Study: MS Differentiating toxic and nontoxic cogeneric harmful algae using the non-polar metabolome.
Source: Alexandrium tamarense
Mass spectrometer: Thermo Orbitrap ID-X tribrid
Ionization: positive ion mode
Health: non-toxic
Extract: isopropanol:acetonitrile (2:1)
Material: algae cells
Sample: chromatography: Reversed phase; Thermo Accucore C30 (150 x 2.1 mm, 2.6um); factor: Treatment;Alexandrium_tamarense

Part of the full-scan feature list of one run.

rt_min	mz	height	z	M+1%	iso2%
6.57	973.509	4.6e5	1	78	33
6.57	879.600	4.4e5	-	-	-
6.57	964.739	3.3e6	1	71	-
6.57	907.656	1.4e6	1	45	-
6.57	1121.726	7.9e5	1	98	-
6.57	898.713	7.5e5	-	-	-
6.57	936.707	5.2e5	1	77	-
6.57	604.566	4.7e5	1	49	-
6.58	892.645	2.5e6	1	63	21
6.58	868.645	1.5e6	1	65	23
6.58	826.713	8.4e5	1	67	-
6.58	852.671	7.4e5	1	53	-
6.58	840.671	7.0e5	1	38	-
6.58	934.749	5.9e5	1	60	-
6.58	901.574	5.3e5	1	62	-
6.58	691.671	4.7e5	1	40	-
6.58	1012.710	4.5e5	1	55	-
6.58	920.676	4.4e5	-	-	-
6.59	906.718	1.9e6	-	-	-
6.59	998.694	4.4e5	1	84	-
6.59	910.582	4.2e5	-	-	-
6.60	1000.818	3.6e6	1	71	30
6.60	804.614	2.2e6	1	54	14
6.60	944.755	2.0e6	1	55	-
6.60	492.405	1.5e6	-	-	-
6.60	921.679	1.3e6	1	50	14
6.60	1016.740	1.3e6	1	46	14
6.60	1142.787	1.2e6	1	94	-
6.60	857.649	8.4e5	1	37	-
6.60	1090.755	6.8e5	1	98	-
6.60	911.674	6.6e5	1	50	-
6.60	911.588	6.6e5	1	69	-
6.60	995.289	4.7e5	-	-	-
6.60	832.645	4.1e5	-	-	-
6.61	478.389	3.0e6	1	39	-
6.61	748.567	2.3e6	1	48	66
6.62	1196.927	9.1e5	-	-	-
6.62	638.608	6.1e5	1	41	-
6.62	573.485	5.6e5	-	-	-
6.63	928.760	1.5e6	1	63	18
